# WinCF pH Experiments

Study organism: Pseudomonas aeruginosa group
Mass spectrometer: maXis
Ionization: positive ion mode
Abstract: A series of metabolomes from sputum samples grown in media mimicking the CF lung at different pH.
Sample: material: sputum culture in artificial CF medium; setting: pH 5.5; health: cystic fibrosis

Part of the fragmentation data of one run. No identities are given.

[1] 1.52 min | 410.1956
MZ: 58.9610 144.0820 146.0629 147.0645 159.0840 170.0602 180.1143 188.0696 205.0953 207.1004 214.9017 242.2241 296.1155 350.1216
intensity: 102 100 232 170 108 93 95 999 163 85 90 88 82 85

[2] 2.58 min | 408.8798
MZ: 112.0478 127.0877 142.0942 155.0823 198.1213 213.1253 217.0782 226.1174 234.1497 240.0974 330.6858 354.1848 357.8593 359.2407
intensity: 211 999 165 457 187 202 250 432 167 217 187 191 160 154

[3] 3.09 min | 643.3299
MZ: 186.0690 209.0916 229.1550 230.1554 245.0809 286.1388 302.0961 340.1865 352.1501 387.1993 415.1822 484.2434 512.2363 643.3242
intensity: 58 86 999 104 89 173 90 109 108 63 140 68 71 61

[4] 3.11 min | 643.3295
MZ: 132.1006 209.0935 229.1545 230.1582 245.0756 286.1414 294.1863 302.1016 358.2004 387.1911 415.1847 473.2253 512.2291 643.3240
intensity: 159 90 999 175 99 411 75 129 93 127 184 76 73 108

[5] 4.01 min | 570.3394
MZ: 136.0754 163.0369 170.1431 184.0731 224.7951 230.1162 233.1900 305.2007 316.2126 348.1939 384.8716 386.2103 412.2027 452.2378
intensity: 85 102 87 999 102 97 90 102 99 87 106 96 90 94

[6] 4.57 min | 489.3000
MZ: 172.0984 193.0473 199.1192 200.0725 214.9162 269.0314 347.1597 353.1817 365.6585 409.1270 431.2830 470.2840 487.2832 489.2993
intensity: 261 234 321 234 270 284 238 270 252 302 289 440 284 999

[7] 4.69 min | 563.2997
MZ: 110.0724 265.1269 292.2019 337.2499 338.2539 412.2892 412.3450 430.2871 431.2914 504.2662 505.2673 506.2669 522.2773 526.2508
intensity: 87 93 112 247 124 253 120 157 157 999 182 176 222 139

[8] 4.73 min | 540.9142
MZ: 152.9998 200.9550 202.9539 209.0562 210.0666 352.9488 353.9497 354.9460 379.0334 380.0352 381.0323 382.0390 538.9147 540.9148
intensity: 334 160 165 124 377 929 169 999 476 298 567 140 137 412

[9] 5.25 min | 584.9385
MZ: 135.0146 138.0479 168.9957 170.9946 184.0706 252.1270 264.9553 283.1465 304.9645 354.9642 355.9682 356.9618 540.9435 583.2543
intensity: 139 141 941 128 118 116 120 154 139 775 216 999 128 190

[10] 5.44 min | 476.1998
MZ: 100.0789 119.0883 122.1023 136.9189 172.9574 190.9567 231.9781 232.1559 319.1959 335.1670 337.2039 338.2028 355.2176 356.2165
intensity: 104 144 89 92 93 96 209 99 628 123 999 285 280 135

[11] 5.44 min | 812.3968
MZ: 281.2433 298.2735 299.2790 303.2292 304.2313 321.2370 417.1620 418.1672 419.1597 435.1700 436.1792 437.1881 438.1959 439.1490
intensity: 64 189 63 999 242 108 496 246 130 326 64 85 50 68

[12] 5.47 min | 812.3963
MZ: 116.8662 177.1467 298.2729 303.2289 304.2345 319.2043 321.2380 401.1937 417.1610 418.1621 435.1752 436.1792 437.1932 599.4381
intensity: 62 63 156 999 164 74 121 72 421 175 189 157 213 66

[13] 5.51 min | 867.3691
MZ: 134.9984 149.0194 166.9201 182.0884 198.0841 221.1206 249.1194 424.0483 437.2005 453.1669 454.1693 455.1649 460.9703 471.2956
intensity: 72 67 65 80 85 76 81 69 189 999 344 116 67 79

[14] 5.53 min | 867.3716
MZ: 213.1597 236.0060 249.1091 353.1330 409.1736 437.1957 438.1949 453.1675 454.1724 455.1643 456.1682 512.2410 587.9453 687.1400
intensity: 95 90 153 98 100 131 142 999 524 371 109 93 110 117

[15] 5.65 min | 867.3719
MZ: 257.0876 335.9012 341.3035 453.1686 453.2783 454.1710 455.1676 456.1733 456.9761 487.1562 665.9744 738.0721 754.1323 821.3373
intensity: 31 24 29 999 29 278 132 38 24 24 25 24 34 24

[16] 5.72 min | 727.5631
MZ: 184.0750 272.2622 286.7737 288.0340 296.3294 298.1706 313.2679 313.3574 314.3609 315.3647 437.1885 448.5506 520.9017 639.0542
intensity: 89 79 80 90 132 72 75 999 376 79 171 68 72 76

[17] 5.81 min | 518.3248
MZ: 98.9804 103.0639 127.0474 148.1182 184.0726 184.1028 185.0747 225.0128 245.0320 277.1746 302.3426 305.0792 327.2255 487.2747
intensity: 121 140 181 128 999 167 240 142 126 133 158 135 137 133

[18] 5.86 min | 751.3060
MZ: 184.0752 185.0779 186.8234 333.2467 335.2178 337.1057 337.2721 338.2402 339.2517 339.3719 340.2639 415.2057 437.1948 438.1997
intensity: 222 127 161 139 343 335 131 127 359 287 129 141 999 335

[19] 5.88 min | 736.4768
MZ: 142.9435 184.0743 316.0321 321.2463 322.2747 323.2747 339.3120 437.0273 437.1919 438.1969 438.2623 551.1246 553.2919 597.4786
intensity: 69 140 59 64 140 68 88 60 999 422 98 77 60 60

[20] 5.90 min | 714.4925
MZ: 119.0887 184.0741 211.2515 282.2802 283.2839 284.2827 299.3463 300.2904 311.8516 322.3320 437.1928 438.2084 577.5079 659.0719
intensity: 74 134 85 999 213 73 58 337 58 64 60 54 81 54

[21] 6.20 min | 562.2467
MZ: 133.0906 210.9664 285.1300 293.1709 335.2564 339.2231 339.2913 392.1628 458.2028 475.2161 476.2240 479.2038 493.2234 534.3203
intensity: 141 156 143 143 139 141 148 172 195 999 165 165 187 143

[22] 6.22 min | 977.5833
MZ: 216.0654 313.2747 314.2739 339.2911 354.4232 421.3554 436.2829 437.2864 454.2932 455.2951 455.3609 456.2988 524.2986 525.2997
intensity: 35 213 45 141 34 42 221 41 999 253 45 59 43 37

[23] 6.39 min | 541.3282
MZ: 106.0720 146.9822 240.1013 265.2240 339.2901 355.2957 371.2348 372.1863 456.9931 485.2646 485.3379 486.2678 512.2911 538.4409
intensity: 69 373 67 65 153 73 111 115 66 999 105 124 65 141

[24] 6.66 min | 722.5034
MZ: 71.8928 131.0694 133.0871 177.1110 184.0738 191.1024 253.1402 283.1833 291.2339 317.2509 335.2618 360.0284 578.5274 579.5262
intensity: 171 217 616 409 999 165 150 150 395 203 165 168 255 158

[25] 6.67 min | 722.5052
MZ: 131.0689 133.0856 175.0963 177.1102 184.0732 191.1059 193.1238 211.1302 212.1394 247.2034 291.2307 309.1939 335.2545 577.5170
intensity: 145 630 188 231 999 132 191 148 135 137 359 147 162 142

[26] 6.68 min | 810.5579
MZ: 131.0714 135.1046 177.1176 179.1418 184.0743 222.8857 245.0629 297.1630 309.1860 317.2453 455.2437 516.2890 531.1500 729.0485
intensity: 126 148 141 130 999 135 168 185 163 141 126 132 123 154

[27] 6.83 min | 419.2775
MZ: 93.0699 95.0822 144.1033 184.0706 192.1287 268.1550 283.0929 292.9565 293.1415 333.1662 339.2117 387.2460 404.7442 419.2774
intensity: 69 76 94 134 72 73 76 76 85 85 86 72 75 999

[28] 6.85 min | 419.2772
MZ: 65.0365 95.0841 118.0857 131.9785 155.0707 198.9860 247.0898 247.9968 256.1520 293.1387 308.2362 322.0217 326.0363 419.2802
intensity: 115 130 142 113 107 105 117 109 136 245 134 127 109 999

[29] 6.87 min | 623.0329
MZ: 208.9725 284.1039 311.0063 323.2428 366.3850 408.2229 458.0049 475.9927 477.9967 540.0093 569.0568 569.9391 602.0305 623.0381
intensity: 171 203 188 163 156 156 176 203 173 767 156 210 166 999

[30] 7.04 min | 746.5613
MZ: 61.9154 104.9164 129.0519 133.0861 177.1136 184.0736 185.0745 186.0743 216.0833 221.1411 265.1655 309.1950 547.3346 605.5477
intensity: 58 59 58 224 194 999 116 74 54 156 70 59 149 152

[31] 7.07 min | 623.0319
MZ: 184.0742 217.1540 245.9442 285.3514 314.1513 367.1764 477.9850 538.8923 540.0078 540.0834 552.0861 558.0114 620.4367 623.0312
intensity: 566 260 263 346 287 263 342 267 519 507 256 676 256 999

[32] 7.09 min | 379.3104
MZ: 123.0817 145.1024 149.1116 156.9725 161.1338 182.0857 184.0763 195.0896 205.1198 253.0683 263.3173 361.3079 377.2043 379.3101
intensity: 40 51 45 39 39 80 106 91 44 54 44 39 45 999

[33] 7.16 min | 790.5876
MZ: 117.0891 133.0860 175.0953 177.1129 183.2111 184.0740 185.0752 221.1376 228.2415 271.2585 315.2898 353.2171 786.6007 787.6022
intensity: 108 241 71 117 76 999 113 82 54 72 59 67 66 113

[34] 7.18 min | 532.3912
MZ: 98.9864 104.1098 133.0838 279.2369 318.2981 321.2448 332.3116 342.3069 357.2393 396.9010 405.1166 475.1444 530.4305 532.3895
intensity: 104 126 126 115 115 113 111 113 124 104 111 106 115 999

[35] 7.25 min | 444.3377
MZ: 101.0597 121.0678 130.0650 131.9808 147.1087 156.1419 161.1313 172.9549 198.9664 207.0146 263.2207 345.2255 391.4036 444.3385
intensity: 132 163 128 156 146 142 151 137 135 130 156 132 167 999

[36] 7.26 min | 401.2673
MZ: 98.9843 140.0355 161.0935 162.9506 198.9680 206.9288 215.0912 311.2907 325.0142 331.2107 338.3500 397.2969 399.3087 399.4184
intensity: 67 73 70 69 87 78 76 67 70 73 92 70 999 67

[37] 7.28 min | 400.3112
MZ: 97.0989 98.0669 107.0858 136.9362 163.1512 196.0862 216.1157 266.2804 296.3072 311.2946 317.1960 339.2232 355.2245 400.3113
intensity: 224 312 231 231 266 249 196 196 263 207 214 196 235 999

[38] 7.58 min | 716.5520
MZ: 133.0865 175.0958 177.1129 184.0725 239.2400 265.1645 265.2560 285.2787 387.2926 503.3050 573.4912 577.5209 578.5264 699.5167
intensity: 255 88 127 999 127 124 90 147 84 84 83 582 262 80

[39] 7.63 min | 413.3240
MZ: 60.8936 133.1021 157.0822 163.1131 217.1022 254.1543 264.2795 265.1204 293.1541 295.1928 298.2779 301.2134 311.1910 413.3248
intensity: 61 54 62 53 61 57 61 64 52 65 131 60 73 999

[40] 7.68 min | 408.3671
MZ: 63.9845 110.0996 133.0856 134.0921 144.0294 163.0177 182.0966 184.0724 195.1221 221.0055 264.3184 342.9580 344.3103 392.3756
intensity: 387 496 545 351 357 424 533 920 999 363 333 339 369 460

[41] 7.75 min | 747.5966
MZ: 97.9252 133.0852 178.1191 184.0736 185.0782 394.2889 396.1447 577.5045 592.5284 603.5333 604.5411 605.5521 606.5497 630.6254
intensity: 24 39 26 999 128 27 28 38 26 40 42 124 97 27

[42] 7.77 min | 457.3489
MZ: 132.1018 174.1568 202.9960 210.1177 235.1305 275.1660 290.0887 343.1905 361.2249 369.2402 382.3493 394.3426 432.3115 457.3494
intensity: 54 80 51 60 68 57 56 148 59 58 50 58 71 999

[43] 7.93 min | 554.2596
MZ: 104.1097 133.0921 141.1550 167.1076 212.2466 217.8226 236.8619 265.2174 270.0552 273.2208 291.1765 345.2354 419.2809 554.2587
intensity: 312 302 344 359 297 297 281 307 323 292 307 344 297 999

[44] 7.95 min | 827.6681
MZ: 97.1184 104.1097 184.0738 184.1104 204.0868 207.0574 231.1878 252.2690 264.2674 265.2710 363.2034 628.6061 630.6166 646.6090
intensity: 108 115 999 141 144 108 119 110 259 136 112 107 150 153

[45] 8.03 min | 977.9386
MZ: 208.9523 323.3018 339.2817 340.1548 340.3307 637.3084 638.3094 638.3708 638.9787 639.3130 654.3293 655.3301 659.2885 660.2952
intensity: 160 178 219 126 137 999 319 132 124 139 232 327 819 282

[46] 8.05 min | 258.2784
MZ: 129.0717 140.0024 146.0603 147.0652 147.1158 148.0724 151.0377 158.0652 175.0634 176.0719 186.0607 187.0571 188.0706 197.0753
intensity: 96 82 167 91 114 101 96 93 999 159 90 82 159 87

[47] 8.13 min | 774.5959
MZ: 98.0669 184.0732 185.0786 204.0860 205.0858 207.2607 339.3563 521.5374 631.5659 633.5820 770.6632 771.4525 772.6482 774.5958
intensity: 77 999 149 109 47 52 50 53 63 117 50 52 72 55

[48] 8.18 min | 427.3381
MZ: 111.0588 111.1154 117.1005 120.0833 123.1213 124.0737 149.0921 184.0764 237.0881 256.0111 282.2872 326.3016 355.4076 427.3380
intensity: 118 90 90 90 102 93 98 116 98 96 120 118 102 999

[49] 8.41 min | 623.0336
MZ: 123.1148 133.0843 184.0734 211.0863 223.1708 272.2361 339.2940 381.2942 424.3554 477.9886 540.0085 563.4565 613.5612 623.0311
intensity: 316 283 586 739 316 325 381 646 316 544 757 302 335 999

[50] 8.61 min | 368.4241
MZ: 109.1026 110.1021 121.1027 135.1161 139.1078 143.0814 174.0386 184.0748 210.1291 242.2486 260.1656 261.2216 339.1545 368.4247
intensity: 104 294 102 102 136 106 119 231 102 110 160 102 112 999

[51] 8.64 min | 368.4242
MZ: 99.0890 101.0635 109.1027 111.0838 145.9102 184.0723 224.7469 234.1131 253.0268 255.1275 264.2660 324.3365 352.9271 368.4240
intensity: 122 72 91 93 75 73 75 72 88 79 81 73 84 999

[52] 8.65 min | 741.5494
MZ: 146.9782 149.1381 175.1468 184.0726 185.0747 558.4827 600.5287 601.5146 603.5322 604.5389 605.5440 682.4728 683.4827 741.5479
intensity: 112 80 82 999 114 194 92 76 549 159 90 396 146 184

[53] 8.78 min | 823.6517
MZ: 109.1046 184.0720 204.0905 252.9953 421.3489 423.3229 424.3249 424.4202 441.3326 442.3468 741.5646 756.5435 809.6763 823.6422
intensity: 112 613 166 95 122 999 779 109 397 257 94 120 93 232

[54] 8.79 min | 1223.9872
MZ: 269.0277 366.1361 367.1404 394.1407 423.3217 424.3278 424.4851 425.3289 441.3325 442.3323 643.5483 760.5892 823.6538 824.6550
intensity: 67 233 113 74 999 277 66 84 353 188 70 90 175 184

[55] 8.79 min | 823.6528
MZ: 184.0735 185.0779 204.0843 221.1380 285.1229 423.3214 424.3217 425.3304 441.3316 442.3419 565.5602 628.5994 756.5562 823.6404
intensity: 636 87 168 89 87 999 223 167 223 97 89 106 89 205

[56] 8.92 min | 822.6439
MZ: 139.1478 146.9810 184.0719 185.0765 186.0802 261.1480 341.3145 356.3005 360.1982 402.1373 535.2308 756.5332 761.5823 822.6447
intensity: 164 160 999 192 278 148 136 134 136 148 160 141 194 275

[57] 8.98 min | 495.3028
MZ: 107.0817 121.1291 124.9989 167.1077 178.1059 212.1367 239.1220 269.2500 295.1962 310.1972 357.2467 406.3537 492.4484 495.3009
intensity: 86 91 114 89 133 103 91 89 98 87 84 98 107 999

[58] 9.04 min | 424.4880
MZ: 133.1022 167.0435 171.0779 199.1516 214.2583 231.9533 256.2947 263.2401 321.2590 334.3111 341.0833 375.4541 383.1579 424.4881
intensity: 126 145 170 124 122 110 118 114 112 147 130 168 118 999

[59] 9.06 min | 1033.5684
MZ: 127.1093 397.3370 412.3155 413.0975 413.2677 414.2711 415.2803 417.3734 621.3047 622.3207 641.0215 643.2928 644.3098 646.3036
intensity: 153 116 135 137 999 405 105 105 248 275 105 585 200 113

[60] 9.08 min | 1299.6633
MZ: 140.0733 204.0824 349.2189 583.4919 589.0797 675.5255 676.5176 677.5160 677.5609 679.3013 679.3653 680.3663 681.3784 1129.8898
intensity: 116 89 88 126 84 278 169 150 103 85 999 515 82 86

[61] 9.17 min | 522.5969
MZ: 115.0767 119.0857 177.1680 270.3167 283.2668 286.3000 415.2934 464.0866 477.3693 506.5296 512.9253 518.5680 520.2959 522.5956
intensity: 57 45 57 46 49 58 48 47 48 58 51 48 50 999

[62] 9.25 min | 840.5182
MZ: 184.0734 185.0739 217.2012 359.3350 438.4985 462.1964 514.4170 565.5458 580.5311 653.5526 780.5673 781.6115 782.5583 783.5817
intensity: 999 89 87 99 105 101 84 81 107 92 105 83 152 129

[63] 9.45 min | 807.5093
MZ: 104.1097 184.0733 184.8427 185.0782 219.1741 220.1796 221.1354 221.1811 391.3165 483.7050 626.5169 749.5063 751.5329 807.5160
intensity: 77 999 57 156 170 116 52 70 50 54 73 50 61 267

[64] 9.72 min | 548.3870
MZ: 136.0632 177.1418 281.2570 307.1112 339.3787 363.1732 364.1815 364.2276 419.2320 420.2376 421.2405 476.4065 497.2687 514.2957
intensity: 81 78 75 242 78 999 276 88 578 154 138 80 100 77

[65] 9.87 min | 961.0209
MZ: 176.0717 282.3175 466.5352 467.5314 468.5435 480.5143 480.5746 480.5856 480.8944 481.5147 481.5731 482.5333 483.5324 705.6911
intensity: 42 45 139 64 69 999 70 52 41 543 49 93 69 58

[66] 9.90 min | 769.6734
MZ: 120.9639 164.0072 184.0743 260.1606 286.0203 286.1820 287.1846 288.1957 289.2010 466.5398 467.5363 480.5119 481.5170 482.5272
intensity: 135 245 325 159 115 249 183 999 171 250 202 336 325 115

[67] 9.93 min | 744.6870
MZ: 164.0090 173.1498 184.0735 260.1659 261.1693 262.1742 263.1212 466.5358 467.5384 468.5733 603.5324 604.5393 605.5521 606.5491
intensity: 129 124 584 429 374 129 129 999 292 123 127 159 394 167

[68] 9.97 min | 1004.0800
MZ: 465.5266 466.5361 468.5250 504.9858 522.3835 522.5949 523.5001 523.6021 524.5778 525.2479 525.5801 525.7072 526.5767 756.5905
intensity: 66 150 74 92 134 419 70 120 999 70 429 81 218 81

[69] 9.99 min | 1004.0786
MZ: 216.9287 464.5132 464.5450 465.5224 466.5304 522.3994 522.5970 523.4094 523.6049 524.5763 524.6661 524.7031 525.5758 527.5615
intensity: 57 125 68 85 81 68 257 61 224 999 55 107 507 77

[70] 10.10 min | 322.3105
MZ: 111.0923 134.0715 152.1046 172.0435 177.0673 181.0838 192.1781 194.1506 205.1567 223.2032 239.1124 245.9940 281.1462 322.3095
intensity: 95 111 76 80 80 95 84 86 72 94 95 100 72 999

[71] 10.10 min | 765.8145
MZ: 164.0116 184.0737 185.0782 186.0762 284.1654 286.1811 287.1830 288.1950 289.2014 466.5344 480.5124 481.5167 482.5223 483.5215
intensity: 83 481 91 93 106 867 174 724 187 87 999 255 160 102

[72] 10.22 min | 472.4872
MZ: 112.1215 120.9826 177.1099 191.1795 235.1337 245.2655 264.2732 288.1758 307.1137 413.3113 427.3075 469.5530 470.4316 472.4857
intensity: 116 106 103 103 113 105 124 138 111 113 97 154 370 999

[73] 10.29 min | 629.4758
MZ: 124.0921 177.1093 191.0696 221.1416 226.9552 264.2701 290.1365 301.2101 311.2556 317.2099 318.1812 373.3120 627.6071 629.4781
intensity: 150 219 138 166 147 157 159 186 154 242 150 168 157 999

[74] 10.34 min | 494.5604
MZ: 124.0874 152.1487 197.1925 232.0770 240.2677 257.1318 268.2965 296.3291 352.2257 357.3062 433.2828 434.2930 492.5511 494.5646
intensity: 98 98 91 92 150 88 130 138 122 82 85 141 211 999

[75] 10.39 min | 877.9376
MZ: 102.9002 216.9178 232.1435 235.0155 288.1921 396.4174 410.1321 480.5471 481.5527 482.5279 483.5283 576.5629 808.5623 810.6565
intensity: 75 126 73 68 82 134 73 244 105 999 426 91 71 95

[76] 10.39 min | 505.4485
MZ: 124.0958 139.0373 151.1182 166.1657 177.1148 234.9381 268.3084 321.2084 414.3414 444.3626 489.4304 490.5304 503.3716 503.4113
intensity: 603 759 624 583 677 593 645 677 677 624 583 614 895 999

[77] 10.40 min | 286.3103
MZ: 118.0660 130.0641 146.0599 147.0666 161.0452 174.0555 175.0629 176.0697 180.0872 186.0539 188.0719 189.0782 200.0713 240.1213
intensity: 63 106 318 124 61 94 999 151 64 756 283 89 65 77

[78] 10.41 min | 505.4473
MZ: 95.0897 107.0896 125.0919 133.0903 137.1312 166.0964 242.2874 253.0931 256.2598 268.3000 297.3200 422.4443 491.0320 503.3460
intensity: 453 437 624 492 585 468 999 429 757 460 437 445 429 453

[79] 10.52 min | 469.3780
MZ: 97.1027 104.9727 116.0832 121.1071 132.1018 133.0837 190.8524 287.1743 295.1755 363.9766 399.2802 466.5334 467.5362 469.3766
intensity: 137 105 131 123 100 98 111 294 106 116 108 999 786 290

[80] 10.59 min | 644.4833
MZ: 87.9136 117.0963 120.9651 195.1104 304.2569 349.1961 482.5331 494.5579 576.4986 577.4988 578.5212 580.7143 641.2220 642.5861
intensity: 140 122 130 122 132 124 157 346 999 358 358 134 126 198

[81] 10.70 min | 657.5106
MZ: 124.0872 125.1301 257.1864 264.2664 305.1521 319.2238 353.2641 377.2858 392.3638 401.2331 504.5329 655.4747 655.5148 657.5125
intensity: 174 112 117 112 134 174 181 115 117 117 123 112 114 999

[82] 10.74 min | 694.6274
MZ: 118.0857 161.1036 172.0802 210.1523 335.3220 351.1985 482.5243 483.5284 494.5657 495.5724 499.3756 539.5938 577.5284 694.6269
intensity: 136 131 143 141 138 160 277 195 678 350 143 134 134 999

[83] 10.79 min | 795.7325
MZ: 93.0579 207.2406 258.1494 260.1641 260.2144 261.1683 337.2759 482.5329 494.5662 495.5730 496.5746 536.5754 537.5834 538.5909
intensity: 26 26 54 999 31 145 26 35 132 44 49 71 36 33

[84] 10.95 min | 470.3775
MZ: 93.0695 162.9939 218.9684 282.2210 287.1713 344.2330 357.9309 393.2701 411.4263 433.3540 452.0098 467.5348 468.5426 470.3815
intensity: 115 124 128 126 119 135 122 124 130 117 130 175 228 999

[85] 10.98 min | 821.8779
MZ: 198.8571 264.8972 265.2726 284.1642 286.1812 287.1836 288.1957 289.1965 494.5651 495.5689 536.5773 536.6461 537.5803 538.5955
intensity: 129 119 114 164 441 135 999 155 133 145 729 122 339 269

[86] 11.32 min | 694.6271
MZ: 155.1076 158.9684 176.1638 183.1492 209.1130 258.2837 260.1741 260.9901 301.1507 477.4208 538.5903 560.4977 692.5676 694.6236
intensity: 111 94 119 102 105 102 208 92 98 95 169 169 91 999

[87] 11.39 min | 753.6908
MZ: 247.0218 258.1486 258.1794 258.2753 260.1656 261.1711 494.5323 495.5304 509.5786 516.5257 524.5947 686.5927 687.6028 688.6267
intensity: 59 147 61 60 999 275 68 86 63 58 65 92 57 58

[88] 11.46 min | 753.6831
MZ: 218.9237 247.2019 258.1498 259.1949 260.1648 261.1682 273.1809 295.1444 407.2429 494.5253 495.5314 538.5775 574.5172 687.6019
intensity: 45 62 101 40 999 337 43 40 50 64 44 61 40 45

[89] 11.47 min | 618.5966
MZ: 123.0934 124.0866 125.0858 282.2804 293.1569 303.2655 313.3307 339.2824 494.5363 516.5142 517.4227 562.5169 616.5793 618.5978
intensity: 92 999 90 96 89 89 111 102 117 176 103 89 110 371

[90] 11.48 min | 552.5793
MZ: 95.0842 113.1360 175.0286 250.2554 258.2867 264.2696 282.2774 310.3228 311.2304 494.5325 518.5720 534.5602 536.5751 550.6254
intensity: 97 106 97 100 95 201 177 115 107 98 144 252 240 999

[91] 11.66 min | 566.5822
MZ: 46.9528 95.0995 186.1907 226.2215 260.1654 282.3179 283.3189 286.3139 300.2855 403.7524 520.5847 548.5698 564.5168 564.6057
intensity: 161 187 169 135 223 306 161 178 147 154 309 157 999 223
